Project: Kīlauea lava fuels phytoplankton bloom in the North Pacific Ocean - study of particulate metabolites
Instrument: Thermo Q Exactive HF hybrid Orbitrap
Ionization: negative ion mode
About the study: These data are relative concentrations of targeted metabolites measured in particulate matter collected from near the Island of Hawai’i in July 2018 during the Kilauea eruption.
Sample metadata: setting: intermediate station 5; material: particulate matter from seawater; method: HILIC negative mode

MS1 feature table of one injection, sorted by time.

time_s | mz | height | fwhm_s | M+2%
75 | 311.1691 | 9.2e4 | 28 | -
75 | 61.0049 | 8.8e4 | 12 | -
75 | 236.8706 | 8.6e4 | 18 | -
76 | 107.0352 | 3.0e5 | 9 | -
76 | 227.7638 | 1.1e5 | 11 | -
77 | 132.0557 | 2.1e5 | 8 | -
77 | 61.0274 | 1.2e5 | 12 | -
77 | 91.0290 | 1.0e5 | 6 | -
78 | 61.0360 | 1.3e5 | 17 | -
78 | 72.9919 | 7.3e4 | 6 | -
80 | 120.0556 | 1.7e5 | 11 | -
80 | 194.9397 | 8.0e4 | 15 | -
81 | 84.0079 | 1.0e5 | 34 | -
81 | 196.9098 | 7.7e4 | 15 | -
82 | 325.1847 | 8.6e4 | 25 | -
82 | 155.9462 | 8.0e4 | 22 | -
82 | 165.0187 | 5.7e4 | 8 | -
83 | 235.9537 | 1.2e5 | 67 | -
83 | 227.0574 | 6.3e4 | 8 | -
85 | 60.8695 | 3.2e5 | 9 | -
85 | 61.0169 | 1.5e5 | 20 | -
85 | 132.9834 | 1.1e5 | 70 | -
85 | 164.0346 | 6.0e4 | 6 | -
86 | 125.8990 | 8.2e4 | 17 | -
87 | 98.0236 | 6.8e4 | 13 | -
88 | 192.0457 | 2.8e5 | 4 | -
88 | 401.0288 | 1.3e5 | 4 | -
88 | 250.1451 | 9.6e4 | 29 | -
89 | 317.1400 | 3.0e5 | 6 | -
89 | 268.9833 | 1.5e5 | 4 | -
90 | 245.0855 | 1.2e5 | 5 | -
90 | 72.9919 | 1.0e5 | 13 | -
90 | 75.9934 | 9.6e4 | 13 | -
90 | 60.9764 | 9.0e4 | 23 | -
90 | 311.1690 | 8.3e4 | 7 | -
90 | 176.8947 | 6.9e4 | 11 | -
91 | 483.0939 | 2.1e5 | 6 | -
91 | 309.1379 | 1.2e5 | 4 | -
91 | 212.9375 | 8.2e4 | 8 | -
92 | 107.0352 | 2.9e5 | 8 | -
92 | 278.9915 | 2.0e5 | 4 | -
92 | 132.0557 | 1.9e5 | 12 | -
92 | 91.0290 | 1.5e5 | 9 | -
92 | 121.0510 | 1.3e5 | 7 | -
92 | 138.0188 | 9.0e4 | 11 | -
93 | 363.0186 | 3.3e5 | 7 | -
93 | 144.9637 | 2.2e5 | 4 | -
93 | 239.1292 | 1.9e5 | 5 | -
93 | 279.0102 | 1.8e5 | 5 | -
93 | 195.1389 | 1.5e5 | 5 | -
93 | 165.0401 | 8.4e4 | 8 | -
94 | 61.0042 | 1.5e5 | 8 | -
94 | 277.1450 | 1.5e5 | 5 | -
94 | 227.7586 | 1.3e5 | 20 | -
94 | 148.1124 | 9.2e4 | 27 | -
94 | 256.0862 | 8.3e4 | 9 | -
94 | 115.0390 | 6.6e4 | 31 | -
94 | 101.0232 | 6.3e4 | 6 | -
94 | 239.1132 | 6.1e4 | 7 | -
95 | 400.8528 | 2.8e5 | 5 | -
95 | 309.1715 | 2.6e5 | 7 | -
95 | 277.1812 | 1.5e5 | 6 | -
95 | 233.1547 | 9.9e4 | 5 | -
96 | 398.8549 | 1.5e5 | 5 | -
96 | 305.0823 | 1.1e5 | 9 | -
96 | 267.1970 | 1.0e5 | 8 | -
97 | 311.2232 | 3.1e5 | 7 | -
97 | 347.1999 | 2.9e5 | 6 | -
97 | 269.2125 | 2.5e5 | 8 | -
97 | 141.0006 | 2.0e5 | 86 | -
97 | 359.2235 | 1.3e5 | 7 | -
97 | 221.1543 | 1.1e5 | 11 | -
97 | 236.1055 | 1.1e5 | 6 | -
97 | 255.1967 | 9.6e4 | 8 | -
98 | 249.1498 | 3.2e5 | 7 | -
98 | 283.1920 | 1.7e5 | 7 | -
98 | 338.2396 | 1.7e5 | 7 | -
98 | 397.0977 | 1.5e5 | 5 | -
98 | 313.2390 | 1.5e5 | 10 | -
98 | 269.1397 | 1.3e5 | 4 | -
98 | 309.2076 | 1.3e5 | 11 | -
98 | 201.1492 | 1.2e5 | 5 | -
98 | 325.1851 | 1.1e5 | 5 | -
98 | 305.1762 | 9.6e4 | 6 | -
98 | 311.1692 | 8.5e4 | 16 | -
98 | 229.1443 | 8.2e4 | 7 | -
99 | 230.9970 | 3.1e5 | 4 | -
99 | 61.0100 | 1.3e5 | 20 | -
99 | 63.9995 | 8.8e4 | 6 | -
100 | 162.9817 | 2.4e5 | 5 | -
100 | 118.9915 | 2.0e5 | 5 | -
100 | 156.9957 | 1.3e5 | 16 | -
100 | 60.9791 | 1.2e5 | 9 | -
100 | 87.0076 | 8.0e4 | 7 | -
100 | 86.0236 | 6.8e4 | 13 | -
101 | 227.1650 | 1.3e5 | 6 | -
101 | 311.1870 | 1.2e5 | 5 | -
101 | 375.2180 | 1.0e5 | 7 | -
102 | 253.1448 | 2.5e5 | 7 | -
102 | 187.1335 | 2.0e5 | 6 | -
102 | 169.1227 | 1.1e5 | 10 | -
102 | 473.2833 | 1.1e5 | 57 | -
102 | 307.1919 | 1.1e5 | 6 | -
102 | 354.2341 | 6.8e4 | 8 | -
103 | 61.0169 | 2.5e5 | 5 | -
103 | 209.1544 | 2.1e5 | 7 | -
103 | 60.9667 | 1.5e5 | 23 | -
103 | 265.1814 | 1.2e5 | 6 | -
103 | 320.1542 | 9.6e4 | 4 | -
103 | 255.1603 | 9.5e4 | 8 | -
103 | 283.6295 | 9.2e4 | 141 | -
103 | 281.2488 | 6.5e4 | 13 | -
103 | 137.0267 | 6.3e4 | 10 | -
104 | 377.2339 | 2.3e5 | 8 | -
104 | 285.2075 | 2.3e5 | 8 | -
104 | 209.0946 | 1.6e5 | 4 | -
104 | 211.1336 | 1.2e5 | 9 | -
104 | 79.9562 | 8.4e4 | 11 | -
105 | 217.1444 | 1.3e5 | 7 | -
105 | 61.0042 | 1.3e5 | 29 | -
105 | 549.1043 | 1.3e5 | 8 | -
105 | 667.2581 | 1.2e5 | 8 | -
105 | 60.9777 | 1.2e5 | 10 | -
105 | 155.9462 | 9.2e4 | 31 | -
105 | 235.9538 | 9.0e4 | 15 | -
105 | 61.0057 | 8.9e4 | 12 | -
105 | 237.8714 | 7.9e4 | 8 | -
105 | 155.1070 | 7.0e4 | 6 | -
106 | 213.1495 | 3.3e5 | 9 | -
106 | 214.0801 | 2.9e5 | 24 | -
106 | 165.0400 | 1.5e5 | 4 | -
106 | 274.0489 | 1.2e5 | 7 | -
106 | 60.9712 | 1.1e5 | 13 | -
106 | 84.0079 | 9.9e4 | 46 | -
106 | 194.0432 | 2.4e5 | 6 | -
106 | 333.1249 | 1.4e5 | 7 | -
106 | 229.1807 | 1.2e5 | 6 | -
107 | 275.9416 | 1.1e5 | 6 | -
107 | 292.8918 | 7.1e4 | 4 | -
108 | 227.1078 | 2.9e5 | 7 | -
108 | 89.0417 | 1.8e5 | 5 | -
108 | 201.1491 | 1.3e5 | 5 | -
108 | 177.0914 | 1.1e5 | 6 | -
108 | 265.1482 | 1.1e5 | 91 | -
108 | 233.1545 | 8.2e4 | 23 | -
109 | 199.1336 | 1.4e5 | 10 | -
109 | 305.0825 | 1.1e5 | 9 | -
109 | 236.5884 | 1.0e5 | 6 | -
109 | 206.0464 | 6.3e4 | 12 | -
110 | 479.7916 | 2.1e5 | 8 | -
110 | 336.3278 | 1.9e5 | 14 | -
110 | 227.1286 | 1.0e5 | 9 | -
110 | 75.9934 | 9.4e4 | 5 | -
110 | 238.8699 | 7.4e4 | 23 | -
111 | 159.1020 | 2.3e5 | 5 | -
111 | 164.0347 | 9.4e4 | 10 | -
112 | 183.1022 | 1.2e5 | 7 | -
112 | 227.7576 | 9.6e4 | 7 | -
112 | 351.2183 | 9.2e4 | 7 | -
113 | 215.1652 | 1.6e5 | 10 | -
113 | 394.9463 | 1.4e5 | 5 | -
113 | 287.2231 | 8.8e4 | 8 | -
113 | 117.0910 | 8.8e4 | 36 | -
113 | 277.1562 | 6.9e4 | 8 | -
114 | 174.9541 | 1.0e5 | 47 | -
114 | 187.1332 | 9.1e4 | 4 | -
115 | 254.9362 | 7.3e4 | 7 | -
116 | 185.1177 | 1.1e5 | 14 | -
116 | 311.1869 | 1.1e5 | 5 | -
116 | 256.0860 | 8.1e4 | 22 | -
116 | 87.0076 | 7.8e4 | 9 | -
118 | 99.9246 | 2.4e5 | 37 | -
118 | 329.2339 | 2.3e5 | 9 | -
118 | 60.9567 | 1.9e5 | 107 | -
118 | 165.0186 | 1.5e5 | 10 | -
118 | 243.1715 | 1.3e5 | 9 | -
118 | 132.9834 | 1.1e5 | 16 | -
118 | 562.8744 | 9.4e4 | 32 | -
118 | 75.9934 | 8.9e4 | 17 | -
118 | 63.9995 | 6.5e4 | 9 | -
119 | 60.9672 | 1.3e5 | 14 | -
119 | 212.9375 | 6.2e4 | 6 | -
120 | 214.0805 | 2.9e5 | 24 | -
120 | 201.1493 | 1.3e5 | 6 | -
120 | 109.0397 | 1.0e5 | 9 | -
120 | 86.0235 | 6.2e4 | 7 | -
121 | 229.5802 | 1.8e5 | 7 | -
121 | 61.0170 | 1.4e5 | 10 | -
121 | 185.0273 | 1.1e5 | 7 | -
121 | 89.0232 | 1.1e5 | 67 | -
121 | 280.2649 | 9.4e4 | 17 | -
122 | 60.9732 | 1.2e5 | 30 | -
122 | 98.0236 | 6.5e4 | 7 | -
123 | 171.1020 | 2.8e5 | 12 | -
123 | 325.1849 | 1.0e5 | 22 | -
123 | 112.9982 | 8.9e4 | 69 | -
123 | 149.0760 | 7.7e4 | 5 | -
123 | 117.0183 | 7.0e4 | 17 | -
124 | 145.0861 | 2.0e5 | 5 | -
124 | 173.1178 | 9.7e4 | 5 | -
124 | 234.8720 | 7.1e4 | 6 | -
125 | 338.9095 | 8.7e4 | 12 | -
125 | 227.7556 | 1.0e5 | 7 | -
126 | 179.0344 | 2.2e5 | 5 | -
126 | 61.0270 | 1.9e5 | 24 | -
126 | 377.1427 | 9.6e4 | 47 | -
126 | 273.8836 | 7.6e4 | 7 | -
126 | 196.0105 | 7.0e4 | 4 | -
126 | 250.1451 | 6.5e4 | 15 | -
127 | 155.0705 | 2.2e5 | 6 | -
127 | 136.8907 | 7.0e4 | 16 | -
128 | 60.9475 | 2.2e5 | 35 | -
128 | 61.0359 | 1.8e5 | 27 | -
128 | 60.9571 | 1.4e5 | 13 | -
128 | 61.0096 | 8.8e4 | 15 | -
129 | 154.0865 | 2.0e5 | 11 | -
129 | 229.1555 | 1.4e5 | 11 | -
129 | 228.1602 | 9.7e4 | 6 | -
130 | 61.0092 | 1.2e5 | 36 | -
130 | 428.9040 | 9.5e4 | 5 | -
130 | 311.1692 | 6.5e4 | 7 | -
131 | 187.1335 | 1.3e5 | 5 | -
132 | 129.0547 | 1.8e5 | 9 | -
133 | 292.8956 | 2.1e5 | 9 | -
134 | 171.0114 | 1.7e5 | 4 | -
134 | 175.0970 | 1.3e5 | 4 | -
134 | 363.0188 | 1.2e5 | 6 | -
134 | 233.1545 | 8.0e4 | 18 | -
136 | 411.0897 | 8.8e4 | 6 | -
136 | 187.0971 | 8.6e4 | 8 | -
136 | 189.1127 | 8.3e4 | 5 | -
136 | 137.0267 | 7.8e4 | 6 | -
136 | 155.9461 | 7.0e4 | 7 | -
137 | 157.0863 | 2.1e5 | 7 | -
137 | 622.9910 | 1.4e5 | 4 | -
137 | 107.0491 | 5.6e4 | 8 | -
137 | 143.0341 | 5.2e4 | 7 | -
138 | 173.1177 | 2.9e5 | 4 | -
138 | 143.0704 | 1.4e5 | 7 | -
138 | 493.0819 | 1.3e5 | 6 | -
138 | 159.1019 | 1.3e5 | 7 | -
138 | 61.0094 | 1.0e5 | 6 | -
139 | 423.1436 | 3.1e5 | 4 | -
139 | 227.7523 | 1.3e5 | 35 | -
139 | 226.1085 | 1.1e5 | 8 | -
139 | 201.1243 | 1.1e5 | 7 | -
139 | 265.1484 | 9.0e4 | 22 | -
139 | 151.0392 | 8.3e4 | 7 | -
139 | 87.0076 | 7.0e4 | 23 | -
139 | 214.0802 | 3.0e5 | 40 | -
139 | 169.0080 | 2.9e5 | 12 | -
139 | 61.0270 | 1.9e5 | 26 | -
139 | 238.8700 | 1.3e5 | 4 | -
139 | 211.2817 | 8.3e4 | 41 | -
140 | 227.7549 | 8.0e4 | 11 | -
140 | 234.8723 | 7.3e4 | 9 | -
141 | 61.0170 | 2.0e5 | 9 | -
141 | 60.9669 | 1.1e5 | 7 | -
141 | 156.9956 | 9.9e4 | 10 | -
142 | 76.9902 | 1.3e5 | 21 | -
142 | 148.1123 | 7.0e4 | 13 | -
143 | 134.9596 | 2.0e5 | 36 | -
143 | 124.9904 | 8.6e4 | 38 | -
143 | 349.0027 | 8.0e4 | 6 | -
143 | 164.9856 | 6.2e4 | 8 | -
143 | 196.9098 | 5.0e4 | 7 | -
144 | 109.9410 | 1.1e5 | 12 | -
144 | 134.0462 | 7.2e4 | 11 | -
144 | 239.1130 | 6.6e4 | 42 | -
145 | 268.0715 | 1.7e5 | 63 | -
145 | 132.9834 | 1.6e5 | 49 | -
145 | 237.8714 | 1.1e5 | 11 | -
145 | 273.8837 | 8.3e4 | 7 | -
145 | 239.8711 | 8.3e4 | 11 | -
145 | 140.9646 | 7.0e4 | 15 | -
145 | 281.2487 | 7.0e4 | 14 | -
145 | 212.9375 | 6.2e4 | 10 | -
145 | 170.0816 | 6.1e4 | 14 | -
145 | 206.1628 | 6.1e4 | 7 | -
148 | 394.9430 | 1.2e5 | 10 | -
148 | 60.9739 | 1.2e5 | 30 | -
148 | 311.1695 | 8.7e4 | 9 | -
148 | 152.9702 | 4.9e4 | 8 | -
149 | 60.9475 | 1.9e5 | 31 | -
149 | 118.9259 | 1.5e5 | 23 | -
153 | 60.8694 | 2.9e5 | 4 | -
153 | 61.0359 | 1.3e5 | 12 | -
153 | 269.0460 | 9.1e4 | 8 | -
153 | 233.1545 | 7.6e4 | 5 | -
153 | 194.9397 | 6.4e4 | 11 | -
153 | 61.0106 | 8.5e4 | 16 | -
153 | 157.0115 | 6.7e4 | 10 | -
154 | 61.0090 | 1.1e5 | 20 | -
155 | 227.7497 | 1.4e5 | 20 | -
155 | 155.9462 | 9.9e4 | 39 | -
155 | 115.0391 | 7.5e4 | 7 | -
156 | 272.8836 | 2.3e5 | 46 | -
156 | 258.0987 | 2.1e5 | 31 | -
156 | 129.0548 | 6.4e4 | 15 | -
157 | 240.0878 | 1.1e5 | 27 | -
157 | 60.9745 | 1.0e5 | 11 | -
157 | 311.1690 | 7.7e4 | 5 | -
158 | 325.1848 | 9.3e4 | 34 | -
158 | 346.8724 | 9.1e4 | 6 | -
158 | 105.9349 | 6.8e4 | 20 | -
159 | 60.9671 | 1.5e5 | 8 | -
159 | 72.9919 | 8.3e4 | 8 | -
159 | 87.0076 | 6.9e4 | 8 | -
160 | 60.8694 | 3.3e5 | 8 | -
161 | 60.9733 | 1.1e5 | 14 | -
161 | 61.0071 | 9.3e4 | 5 | -
162 | 256.0862 | 1.4e5 | 57 | -
162 | 125.8990 | 1.0e5 | 10 | -
162 | 148.1123 | 7.4e4 | 14 | -
163 | 226.0720 | 1.1e5 | 31 | -
163 | 208.0612 | 1.1e5 | 21 | -
163 | 109.9410 | 5.5e4 | 8 | -
164 | 107.0352 | 1.5e5 | 7 | -
165 | 61.0359 | 1.9e5 | 17 | -
165 | 241.0831 | 6.3e4 | 7 | -
166 | 138.0188 | 7.8e4 | 10 | -
166 | 117.0911 | 7.5e4 | 21 | -
167 | 156.9431 | 1.0e5 | 7 | -
167 | 238.1086 | 7.5e4 | 9 | -
168 | 164.0346 | 1.2e5 | 44 | -
168 | 60.9783 | 1.0e5 | 23 | -
168 | 212.9374 | 7.8e4 | 60 | -
168 | 411.0904 | 5.4e4 | 14 | -
168 | 250.1452 | 8.5e4 | 12 | -
169 | 156.9957 | 1.4e5 | 24 | -
169 | 212.8724 | 6.7e4 | 13 | -
170 | 61.0271 | 2.1e5 | 36 | -
170 | 206.1629 | 5.4e4 | 8 | -
171 | 235.9537 | 1.0e5 | 45 | -
172 | 109.0397 | 2.3e5 | 7 | -
172 | 206.0463 | 6.5e4 | 20 | -
173 | 560.8765 | 2.3e5 | 29 | -
173 | 562.8746 | 1.1e5 | 28 | -
174 | 123.9011 | 1.9e5 | 51 | -
174 | 157.0115 | 6.7e4 | 10 | -
176 | 98.0236 | 8.9e4 | 32 | -
177 | 60.9668 | 1.1e5 | 23 | -
177 | 86.0236 | 1.0e5 | 11 | -
177 | 138.0188 | 8.6e4 | 22 | -
178 | 61.0081 | 1.3e5 | 67 | -
178 | 312.1712 | 1.2e5 | 24 | -
178 | 125.9938 | 1.1e5 | 8 | -
178 | 60.9752 | 8.2e4 | 6 | -
178 | 72.9919 | 7.2e4 | 9 | -
179 | 348.8700 | 5.3e4 | 10 | -
180 | 214.0804 | 2.7e5 | 18 | -
180 | 126.9862 | 1.6e5 | 9 | -
180 | 60.9730 | 1.2e5 | 14 | -
180 | 98.9547 | 8.1e4 | 8 | -
182 | 426.8391 | 1.0e5 | 15 | -
183 | 238.1085 | 8.6e4 | 15 | -
183 | 105.9349 | 7.8e4 | 7 | -
184 | 140.0095 | 2.5e5 | 21 | -
184 | 562.8746 | 9.1e4 | 18 | -
184 | 346.8722 | 9.7e4 | 30 | -
184 | 281.2488 | 7.6e4 | 10 | -
184 | 61.0367 | 6.9e4 | 8 | -
185 | 60.9756 | 1.2e5 | 9 | -
185 | 265.1483 | 1.1e5 | 91 | -
185 | 239.0022 | 1.0e5 | 8 | -
185 | 192.9808 | 8.6e4 | 9 | -
186 | 61.0091 | 1.2e5 | 32 | -
189 | 61.0270 | 2.0e5 | 17 | -
189 | 194.9396 | 9.3e4 | 21 | -
190 | 84.0079 | 1.1e5 | 23 | -
190 | 75.9934 | 8.3e4 | 19 | -
190 | 117.0183 | 8.2e4 | 7 | -
191 | 357.0621 | 2.4e5 | 42 | -
191 | 182.0123 | 1.7e5 | 33 | -
191 | 325.1848 | 8.2e4 | 18 | -
191 | 176.8946 | 5.5e4 | 8 | -
193 | 227.7474 | 1.3e5 | 36 | -
193 | 250.1451 | 7.4e4 | 23 | -
194 | 79.9562 | 9.3e4 | 81 | -
195 | 235.9537 | 9.9e4 | 35 | -
197 | 89.0232 | 8.9e4 | 50 | -
198 | 61.0359 | 1.5e5 | 21 | -
198 | 206.0464 | 8.3e4 | 8 | -
199 | 117.0910 | 8.4e4 | 17 | -
199 | 98.0236 | 7.9e4 | 25 | -
199 | 72.9919 | 7.7e4 | 30 | -
199 | 156.9957 | 7.7e4 | 15 | -
199 | 83.0239 | 3.0e5 | 10 | -
199 | 148.1124 | 8.5e4 | 8 | -
201 | 214.0802 | 2.5e5 | 25 | -
201 | 60.9567 | 1.9e5 | 64 | -
201 | 61.9980 | 1.4e5 | 11 | -
201 | 60.9669 | 1.4e5 | 30 | -
201 | 311.1692 | 7.9e4 | 30 | -
202 | 194.9964 | 1.9e5 | 15 | -
202 | 61.0107 | 1.2e5 | 17 | -
202 | 411.0904 | 6.7e4 | 22 | -
202 | 346.8719 | 5.5e4 | 6 | -
203 | 60.9785 | 1.2e5 | 10 | -
203 | 281.2487 | 7.5e4 | 25 | -
